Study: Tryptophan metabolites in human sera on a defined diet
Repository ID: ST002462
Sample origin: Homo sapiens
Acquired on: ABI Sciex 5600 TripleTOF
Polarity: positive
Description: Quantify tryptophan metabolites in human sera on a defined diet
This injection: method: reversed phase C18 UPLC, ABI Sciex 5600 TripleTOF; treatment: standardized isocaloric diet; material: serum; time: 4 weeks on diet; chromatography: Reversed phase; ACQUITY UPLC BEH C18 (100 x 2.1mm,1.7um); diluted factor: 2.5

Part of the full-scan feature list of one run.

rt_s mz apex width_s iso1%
446 169.102 2.2e3 7 -
446 157.101 1.6e3 12 -
446 153.105 1.4e3 9 -
446 107.094 1.3e3 9 -
446 143.120 1.2e3 9 -
446 83.091 1.0e3 11 -
446 135.093 9.8e2 9 -
449 271.184 1.5e3 14 -
451 255.149 2.2e4 11 18
451 215.151 2.0e4 11 17
451 233.163 5.6e3 9 12
451 129.066 3.7e3 11 -
451 327.115 2.1e3 9 -
451 101.068 1.9e3 9 -
451 286.083 1.6e3 9 -
451 197.137 1.6e3 14 -
451 111.053 1.4e3 11 -
451 83.055 7.9e2 16 -
453 310.237 3.0e3 11 -
458 186.168 3.3e3 9 19
458 208.152 2.9e3 9 -
458 301.153 2.5e3 14 -
458 169.139 2.3e3 9 -
458 300.179 1.0e3 18 -
458 139.124 7.7e2 9 -
460 273.200 6.3e4 9 21
460 313.198 5.0e4 11 -
460 169.103 3.2e3 11 -
460 187.116 3.0e3 14 -
460 123.091 1.6e3 14 -
460 211.156 1.0e3 11 -
460 95.093 8.2e2 9 -
460 151.089 8.1e2 30 -
462 152.031 6.6e3 9 -
462 195.120 1.7e3 11 16
462 109.110 8.9e2 9 -
472 299.180 3.2e3 9 -
472 259.183 2.0e3 9 -
472 311.182 1.3e3 7 -
472 479.340 7.8e2 9 -
474 139.124 1.9e3 9 -
474 166.103 7.6e2 9 -
478 333.182 1.7e3 21 -
481 299.179 2.9e3 11 -
485 195.119 1.0e3 7 -
485 405.293 8.3e2 16 -
490 198.169 9.7e3 12 -
490 267.150 1.6e3 9 -
490 153.141 1.1e3 12 -
490 283.183 1.1e3 9 -
490 135.129 7.5e2 9 -
490 227.151 7.5e2 23 -
497 327.216 8.4e2 11 -
501 54.012 1.4e4 78 -
501 139.125 6.2e3 9 -
501 197.135 1.7e3 9 -
501 157.137 1.6e3 9 -
501 121.111 1.3e3 9 -
508 333.184 2.0e3 9 -
513 341.132 2.0e3 14 -
513 299.172 1.9e3 23 -
513 125.070 1.5e3 9 -
513 376.165 9.3e2 21 -
513 124.976 9.3e2 41 -
513 449.325 9.0e2 7 -
515 331.244 3.8e3 7 -
518 130.076 2.4e3 11 -
518 233.011 1.2e3 9 -
518 180.006 9.7e2 7 -
518 259.972 8.0e2 7 -
520 229.168 1.6e5 9 19
520 269.166 9.6e4 9 16
520 247.181 1.3e4 14 13
520 171.119 9.7e3 9 -
520 300.100 6.2e3 9 22
520 125.107 3.7e3 9 -
520 211.155 2.0e3 14 -
520 97.109 1.1e3 9 -
522 285.137 2.5e3 16 -
522 234.172 2.5e3 14 -
522 212.187 1.8e3 14 -
522 228.448 1.6e3 16 -
522 303.109 1.4e3 14 16
522 195.158 9.9e2 14 -
527 225.133 1.6e3 9 -
527 139.124 1.4e3 9 -
529 229.168 8.1e4 9 21
529 269.165 6.4e4 9 19
529 171.118 7.9e3 9 4
529 247.181 7.7e3 9 -
529 291.151 1.4e3 11 -
529 97.108 1.2e3 14 -
536 314.269 1.7e3 14 31
543 139.124 8.6e2 9 -
545 222.169 3.4e3 12 22
545 200.185 3.0e3 12 19
545 183.156 1.6e3 12 19
561 212.187 4.4e4 9 -
561 252.185 2.0e4 9 -
561 230.200 1.2e4 9 -
561 295.186 3.6e3 9 -
561 273.201 1.2e3 14 -
564 369.318 1.5e3 9 -
566 223.118 9.1e3 7 16
566 201.133 3.2e3 7 -
573 292.222 1.4e3 11 -
575 301.236 1.4e3 11 -
575 341.234 1.0e3 18 -
577 112.965 1.5e3 97 -
580 283.184 1.8e4 7 -
580 243.186 1.2e4 9 25
582 261.199 5.9e3 9 -
582 157.101 2.8e3 9 -
582 314.117 2.2e3 9 -
584 327.216 1.2e4 9 -
584 287.218 8.9e3 9 -
584 328.285 1.6e3 14 -
584 350.295 1.3e3 14 -
584 229.168 1.2e3 18 -
587 347.271 1.8e3 12 -
587 325.287 1.4e3 9 -
593 243.186 1.7e4 9 20
593 283.184 1.2e4 9 -
593 327.216 1.1e4 9 23
593 287.218 7.6e3 14 21
600 225.135 2.1e3 18 -
600 185.136 1.7e3 14 13
600 125.107 9.6e2 11 -
603 199.153 1.9e3 7 -
603 153.141 9.1e2 9 -
607 130.978 1.2e3 126 -
612 383.336 1.3e3 14 -
619 327.216 2.8e3 9 -
619 295.185 1.9e3 14 13
619 96.968 1.8e3 97 -
619 229.169 1.0e3 11 -
619 373.263 9.5e2 11 -
619 369.394 8.6e2 11 16
623 237.134 3.7e3 9 -
623 215.151 3.6e3 9 -
623 315.171 1.8e3 9 -
623 317.249 1.2e3 16 -
623 255.187 1.0e3 16 11
623 115.973 8.1e2 32 -
623 98.969 7.4e2 44 -
626 277.072 2.7e4 7 -
626 236.187 1.8e4 9 14
626 214.202 1.8e4 9 15
626 279.069 1.2e4 9 -
626 197.174 4.9e3 9 15
626 179.161 2.3e3 16 14
626 254.201 1.8e3 9 -
626 383.336 1.6e3 14 25
626 161.148 1.4e3 9 -
626 213.168 1.3e3 12 -
628 151.089 8.0e2 14 -
628 265.171 7.6e2 12 -
630 226.204 2.1e4 9 21
630 266.202 1.1e4 9 20
630 244.217 7.6e3 9 -
630 359.278 7.9e2 11 -
630 368.283 7.7e2 16 -
637 315.253 1.7e3 7 -
639 471.276 8.9e2 11 -
642 341.234 1.9e3 9 -
644 427.246 1.2e4 14 -
644 369.235 7.2e3 7 -
644 387.248 5.6e3 7 24
646 342.305 2.6e3 7 -
649 257.202 1.3e5 7 -
649 275.215 9.6e4 7 27
649 258.206 5.4e4 7 -
649 298.205 4.7e4 7 -
649 171.118 2.1e4 7 -
649 125.107 6.1e3 7 -
649 328.135 5.8e3 9 -
649 239.190 5.7e3 7 -
649 221.177 1.5e3 9 -
649 227.084 1.1e3 9 -
651 297.201 9.5e4 11 -
651 320.280 4.3e3 7 -
651 313.176 3.4e3 7 -
651 319.186 1.8e3 7 -
653 341.233 2.9e3 9 32
653 301.235 1.3e3 16 -
656 181.105 2.0e3 14 -
656 96.969 1.6e3 16 -
656 308.255 8.9e2 9 -
660 246.179 3.6e3 11 -
660 407.336 1.6e3 9 -
660 215.150 1.5e3 9 -
660 367.341 9.8e2 18 -
662 342.305 7.5e2 9 -
665 257.203 1.6e4 9 25
665 297.201 1.4e4 9 27
665 328.135 2.1e3 11 -
665 324.216 1.9e3 23 26
665 275.216 1.8e3 11 -
665 199.154 1.2e3 11 -
674 311.183 9.4e2 18 -
674 242.311 7.5e2 9 -
679 158.977 1.5e3 34 -
679 243.186 1.2e3 21 -
683 397.231 1.1e3 9 -
683 239.152 9.2e2 9 -
683 407.336 8.1e2 14 -
685 112.965 9.0e2 34 -
688 68.016 1.2e3 62 -
688 311.182 1.2e3 11 -
692 441.263 5.5e3 14 24
692 485.294 3.7e3 11 36
692 445.297 1.9e3 14 -
692 401.265 1.6e3 16 18
695 240.222 3.3e3 9 -
697 375.306 5.4e3 14 -
697 429.301 1.4e3 18 -
697 469.298 1.3e3 14 -
699 158.169 2.0e3 9 -
699 205.107 7.7e2 12 -
702 250.205 1.2e4 9 16
702 228.220 1.2e4 9 13
702 211.191 1.8e3 11 -
702 310.274 1.5e3 16 -
702 193.179 1.3e3 9 -
702 268.218 1.2e3 9 -
704 229.168 3.3e3 9 -
704 251.153 7.9e2 11 -
706 355.250 3.2e4 12 22
706 315.253 1.4e4 9 22
706 257.204 1.8e3 9 -
706 354.302 7.5e2 23 -
708 336.291 3.6e3 11 22
708 296.292 1.8e3 16 29
708 369.232 1.5e3 14 -
708 292.221 1.4e3 11 -
711 145.136 4.0e3 7 -
711 257.099 2.2e3 14 17
711 285.098 9.6e2 11 -
715 311.218 4.8e4 7 18
715 271.221 3.1e4 7 17
715 289.234 1.6e4 9 -
715 383.249 3.2e3 16 19
715 411.248 2.0e3 9 -
715 343.251 1.5e3 21 -
715 185.135 1.1e3 11 -
718 264.223 9.0e2 9 -
720 255.187 2.4e3 9 -
720 336.290 2.4e3 14 -
720 277.172 2.2e3 9 -
720 251.153 2.1e3 11 -
720 299.173 1.7e3 9 31
720 352.286 1.1e3 39 -
720 262.207 1.0e3 16 -
725 455.281 4.6e3 14 25
725 415.282 2.1e3 12 28
725 395.299 1.6e3 12 -
725 338.234 1.2e3 9 -
727 271.220 2.3e3 11 -
729 257.204 4.6e3 11 17
729 371.251 2.5e3 18 -
729 373.317 1.7e3 14 -
729 309.168 1.7e3 7 -
729 367.340 1.4e3 18 -
729 325.200 1.2e3 14 -
729 275.217 1.1e3 9 -
729 441.302 1.0e3 21 -
729 221.177 8.6e2 11 -
729 312.290 7.9e2 9 -
731 276.225 2.2e3 9 -
731 370.341 2.1e3 9 -
734 443.318 1.7e4 9 -
734 483.316 1.5e4 9 -
734 461.331 7.1e3 16 30
734 425.305 5.9e3 14 -
734 245.106 2.1e3 9 -
734 350.294 1.2e3 18 -
734 149.038 8.8e2 11 -
734 359.282 7.6e2 18 -
738 389.323 3.4e3 9 -
738 403.315 1.2e3 16 28
743 254.240 3.2e3 9 29
743 397.267 1.8e3 16 -
743 357.268 1.3e3 16 -
748 373.318 1.8e4 11 -
748 355.305 1.3e4 11 -
748 229.168 9.8e3 7 -
748 425.266 8.5e3 14 22
748 369.269 4.1e3 11 20
748 385.267 2.8e3 14 -
748 391.331 2.5e3 11 36
748 253.168 1.8e3 9 -
748 329.271 1.6e3 14 -
748 251.152 1.2e3 9 -
748 257.203 1.1e3 11 -
748 213.170 8.6e2 11 -
752 429.300 1.4e4 9 23
752 469.298 1.2e4 9 24
752 264.223 3.4e3 9 -
752 242.238 3.4e3 9 -
752 409.316 1.6e3 11 -
752 411.286 1.4e3 14 -
752 464.342 8.8e2 14 -
752 457.335 8.6e2 11 -
754 325.236 3.8e4 7 -
754 450.376 3.7e3 14 -
754 347.222 1.5e3 14 -
754 199.154 1.2e3 21 -
754 381.357 1.1e3 7 -
754 281.204 1.0e3 7 -
757 334.274 4.3e3 11 27
757 294.276 2.0e3 9 -
757 358.324 1.9e3 11 -
757 403.342 1.7e3 11 -
757 312.289 1.1e3 11 -
757 241.206 7.7e2 11 -
761 339.217 1.9e4 7 -
761 299.220 7.4e3 7 -
761 257.203 3.1e3 9 -
761 349.031 1.8e3 7 -
761 286.176 1.7e3 14 -
761 351.028 1.7e3 7 -
761 327.046 1.6e3 7 -
761 329.044 1.5e3 7 -
761 368.284 7.8e2 28 -
764 350.271 8.1e2 14 -
766 483.316 1.0e4 9 28
766 443.318 1.0e4 9 26
766 421.368 8.4e3 7 -
766 417.299 7.1e3 9 25
766 311.218 6.7e3 11 18
766 251.156 6.3e3 7 -
766 229.169 5.6e3 9 -
766 209.140 3.9e3 7 -
766 411.285 2.5e3 9 30
766 371.287 2.0e3 11 -
766 265.170 1.8e3 9 -
766 461.331 1.8e3 11 33
766 316.321 1.2e3 9 -
766 290.241 1.1e3 11 -
766 271.221 1.0e3 14 -
771 383.285 5.4e4 11 24
771 343.288 2.9e4 7 -
771 241.207 2.2e3 9 -
771 268.257 1.6e3 9 -
771 471.352 8.1e2 14 -
771 367.253 7.4e2 18 -
773 417.332 3.0e3 9 -
773 461.364 2.3e3 9 26
775 356.395 4.2e3 9 -
775 423.334 3.4e3 18 -
775 395.374 1.6e3 16 -
780 54.011 1.4e4 87 -
780 336.290 2.1e3 23 25
780 296.292 1.2e3 23 31
780 329.268 7.6e2 12 -
782 387.240 2.5e4 12 -
782 339.254 1.2e4 12 23
782 431.317 8.6e3 7 42
782 256.256 5.2e3 9 -
782 317.269 4.3e3 16 -
782 278.241 4.0e3 16 -
782 338.306 1.9e3 30 -
782 227.189 1.9e3 12 -
782 171.119 1.8e3 12 -
782 298.309 1.6e3 18 -
782 195.158 1.3e3 12 -
782 316.321 1.0e3 12 -
782 465.300 8.8e2 16 -
784 415.261 2.9e4 9 -
784 437.246 2.1e4 9 -
784 497.333 1.9e4 9 26
784 457.335 1.4e4 9 29
784 475.349 3.5e3 12 51
784 371.364 1.4e3 23 -
787 314.305 9.8e2 25 25
789 425.304 3.8e3 9 24
789 385.305 2.6e3 9 29
789 195.122 2.4e3 11 13
789 167.087 1.7e3 11 -
789 186.204 1.5e3 7 -
789 423.286 1.3e3 11 -
789 249.210 9.5e2 11 -
789 437.352 8.3e2 9 39
791 353.235 3.1e3 11 -
791 357.344 2.5e3 57 51
791 447.330 1.0e3 18 38
791 415.367 8.6e2 9 -
791 331.249 7.8e2 11 -
794 243.186 1.4e3 14 -
794 359.265 8.8e2 11 29
796 380.301 1.3e4 7 -
796 397.304 2.1e3 9 23
796 409.391 1.7e3 9 -
796 339.254 1.4e3 11 -
798 467.317 2.2e4 7 -
798 427.320 9.0e3 7 25
798 471.352 8.6e3 14 28
800 257.203 2.5e4 7 29
800 278.279 8.8e3 9 -
800 279.189 7.9e3 7 20
